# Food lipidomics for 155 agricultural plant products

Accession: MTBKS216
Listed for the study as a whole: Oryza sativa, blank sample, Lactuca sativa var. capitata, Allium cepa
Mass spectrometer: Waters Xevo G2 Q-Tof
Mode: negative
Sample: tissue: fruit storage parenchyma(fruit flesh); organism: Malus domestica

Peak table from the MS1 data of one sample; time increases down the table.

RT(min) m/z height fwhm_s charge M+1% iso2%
11.24 144.886 2.6e2 1 - - -
11.24 127.050 1.8e2 2 - - -
11.24 195.808 2.8e2 2 - - -
11.24 669.450 2.7e2 1 - - -
11.24 139.007 1.4e2 2 - - -
11.24 695.480 1.4e2 2 - - -
11.25 255.828 8.9e1 2 - - -
11.25 123.056 3.5e2 2 - - -
11.25 324.711 1.6e2 2 - - -
11.25 691.432 1.6e2 2 - - -
11.26 146.880 2.2e2 1 - - -
11.26 101.934 2.1e2 2 - - -
11.26 159.979 4.5e2 1 - - -
11.26 182.838 2.4e2 1 - - -
11.27 320.714 3.8e2 3 - - -
11.27 156.892 1.4e2 2 - - -
11.27 288.757 1.3e2 2 - - -
11.28 115.002 1.8e2 2 - - -
11.28 485.287 1.3e2 2 - - -
11.29 199.805 2.3e2 3 - - -
11.29 136.895 1.6e2 3 - - -
11.29 501.991 9.6e1 2 - - -
11.30 136.053 1.3e2 3 - - -
11.30 324.701 1.0e2 3 - - -
11.31 142.883 3.8e2 4 - - -
11.31 197.808 2.4e2 2 - - -
11.31 243.904 2.3e2 2 - - -
11.32 261.891 2.3e2 1 - - -
11.32 199.798 1.3e2 2 - - -
11.32 159.971 2.3e2 2 - - -
11.33 144.878 3.0e2 2 - - -
11.33 243.951 2.3e2 2 - - -
11.34 136.048 3.0e2 1 - - -
11.34 669.457 2.7e2 3 - - -
11.34 121.040 2.1e2 3 - - -
11.35 671.476 3.2e2 2 - - -
11.35 672.466 1.1e2 2 - - -
11.35 127.050 2.1e2 2 - - -
11.36 324.721 1.7e2 2 - - -
11.36 286.752 1.1e2 2 - - -
11.36 199.805 2.2e2 1 - - -
11.37 320.717 3.6e2 3 - - -
11.37 695.467 2.7e2 4 - - -
11.37 115.001 2.8e2 1 - - -
11.37 139.008 1.7e2 1 - - -
11.37 134.035 1.6e2 3 - - -
11.37 197.810 1.5e2 4 - - -
11.38 318.724 1.9e2 2 - - -
11.38 187.938 1.7e2 2 - - -
11.38 119.944 1.2e2 2 - - -
11.38 159.974 1.8e2 3 - - -
11.38 144.886 2.5e2 1 - - -
11.38 101.935 2.2e2 2 - - -
11.39 219.853 3.6e2 3 - - -
11.39 322.714 3.4e2 3 - - -
11.39 130.040 1.6e2 2 - - -
11.39 115.005 1.5e2 2 - - -
11.39 138.017 1.1e2 2 - - -
11.40 320.715 4.5e2 6 - - -
11.41 142.882 4.1e2 3 - - -
11.41 671.466 2.6e2 1 - - -
11.41 257.820 1.1e2 3 - - -
11.42 494.110 1.5e2 1 - - -
11.42 134.039 1.2e2 2 - - -
11.43 197.813 2.5e2 1 - - -
11.43 195.809 2.7e2 2 - - -
11.43 187.938 1.5e2 1 - - -
11.43 101.931 1.3e2 2 - - -
11.44 322.719 3.3e2 2 - - -
11.44 159.978 2.1e2 2 - - -
11.44 133.013 4.3e2 5 - - -
11.44 159.893 1.1e2 2 - - -
11.45 324.712 3.5e2 3 - - -
11.45 130.990 1.4e2 1 - - -
11.46 121.037 1.7e2 2 - - -
11.47 134.034 1.6e2 5 - - -
11.47 120.057 1.2e2 2 - - -
11.47 695.457 1.2e2 3 - - -
11.47 137.039 1.2e2 2 - - -
11.48 322.716 4.4e2 2 - - -
11.50 124.053 1.2e2 3 - - -
11.51 144.882 3.6e2 5 - - -
11.51 669.454 2.3e2 1 - - -
11.51 142.883 1.7e2 2 - - -
11.51 133.010 3.1e2 2 - - -
11.51 286.759 2.5e2 2 - - -
11.51 492.110 1.4e2 1 - - -
11.52 219.846 3.4e2 6 - - -
11.52 123.056 1.8e2 1 - - -
11.52 137.009 1.7e2 2 - - -
11.52 146.880 1.7e2 3 - - -
11.52 245.939 9.4e1 2 - - -
11.53 159.977 1.5e2 3 - - -
11.53 243.952 1.4e2 2 - - -
11.53 134.894 1.5e2 2 - - -
11.53 257.817 1.0e2 3 - - -
11.55 231.934 1.7e2 1 - - -
11.55 691.418 4.2e2 1 - - -
11.55 101.935 1.5e2 1 - - -
11.56 182.837 1.6e2 2 - - -
11.56 485.282 1.2e2 2 - - -
11.57 197.808 2.8e2 2 - - -
11.58 322.722 3.7e2 3 - - -
11.58 124.046 3.1e2 1 - - -
11.59 159.893 1.3e2 2 - - -
11.59 221.843 2.3e2 3 - - -
11.59 157.932 1.2e2 2 - - -
11.59 299.872 1.0e2 3 - - -
11.60 187.943 2.9e2 3 - - -
11.61 115.002 3.2e2 2 - - -
11.61 197.812 1.4e2 2 - - -
11.61 121.040 1.2e2 1 - - -
11.61 320.716 4.5e2 4 - - -
11.61 138.025 1.0e2 1 - - -
11.62 195.812 2.0e2 1 - - -
11.62 147.055 1.0e2 2 - - -
11.63 146.963 2.9e2 2 - - -
11.63 430.626 9.3e1 2 - - -
11.63 219.847 2.4e2 4 - - -
11.63 130.040 2.1e2 2 - - -
11.63 357.877 1.2e2 2 - - -
11.64 119.946 2.4e2 2 - - -
11.64 322.716 3.9e2 4 - - -
11.64 144.886 2.6e2 4 - - -
11.67 221.846 2.8e2 2 - - -
11.67 261.893 2.0e2 1 - - -
11.67 107.025 1.6e2 2 - - -
11.67 120.056 9.9e1 2 - - -
11.67 671.460 3.7e2 1 - - -
11.67 195.808 2.7e2 2 - - -
11.67 324.717 2.5e2 6 - - -
11.67 114.998 1.5e2 2 - - -
11.67 146.878 1.2e2 2 - - -
11.67 485.285 1.2e2 3 - - -
11.68 322.714 4.7e2 4 - - -
11.68 221.842 1.9e2 1 - - -
11.69 187.941 1.5e2 2 - - -
11.69 142.883 4.6e2 1 - - -
11.69 137.040 1.1e2 1 - - -
11.69 321.900 1.0e2 2 - - -
11.70 219.846 3.0e2 2 - - -
11.70 171.947 1.2e2 2 - - -
11.70 319.223 1.2e2 1 - - -
11.70 160.846 1.1e2 3 - - -
11.70 146.965 4.1e2 3 - - -
11.70 162.839 1.5e2 1 - - -
11.70 197.812 3.6e2 2 - - -
11.70 133.010 1.9e2 2 - - -
11.71 101.933 1.1e2 3 - - -
11.71 134.035 3.8e2 2 - - -
11.71 107.023 1.3e2 2 - - -
11.72 144.923 1.0e2 2 - - -
11.72 695.461 1.8e2 3 - - -
11.72 124.052 1.5e2 4 - - -
11.72 144.881 3.0e2 4 - - -
11.73 133.014 4.2e2 7 - - -
11.73 187.942 4.1e2 2 - - -
11.73 199.811 2.4e2 2 - - -
11.74 693.437 1.8e2 2 - - -
11.74 106.042 1.8e2 1 - - -
11.75 219.844 4.1e2 2 - - -
11.75 695.472 3.0e2 3 - - -
11.76 144.884 3.0e2 2 - - -
11.77 318.719 1.7e2 1 - - -
11.77 133.009 2.7e2 1 - - -
11.77 243.955 1.5e2 2 - - -
11.78 669.448 2.0e2 3 - - -
11.78 485.286 1.2e2 2 - - -
11.79 115.008 1.9e2 2 - - -
11.79 142.884 2.0e2 1 - - -
11.79 195.816 1.4e2 2 - - -
11.80 320.715 3.3e2 1 - - -
11.80 322.715 3.6e2 4 - - -
11.80 115.003 2.3e2 2 - - -
11.81 123.057 1.4e2 2 - - -
11.82 320.720 4.3e2 2 - - -
11.82 691.434 2.1e2 2 - - -
11.82 106.042 1.8e2 2 - - -
11.82 139.010 1.7e2 2 - - -
11.82 162.897 1.4e2 2 - - -
11.82 300.202 2.3e2 2 - - -
11.83 324.721 3.4e2 2 - - -
11.83 101.934 1.8e2 2 - - -
11.84 146.971 4.0e2 2 - - -
11.84 195.812 2.8e2 3 - - -
11.84 219.842 2.9e2 3 - - -
11.84 221.842 2.0e2 2 - - -
11.84 134.897 1.3e2 2 - - -
11.84 201.954 1.2e2 2 - - -
11.85 133.016 4.5e2 4 - - -
11.85 187.943 1.5e2 2 - - -
11.85 695.469 3.2e2 1 - - -
11.85 130.042 1.4e2 5 - - -
11.85 245.954 1.5e2 2 - - -
11.85 671.453 8.9e1 2 - - -
11.86 138.019 1.1e2 2 - - -
11.86 142.881 4.2e2 2 - - -
11.86 102.935 2.2e2 2 - - -
11.86 139.009 1.2e2 2 - - -
11.87 432.623 1.3e2 3 - - -
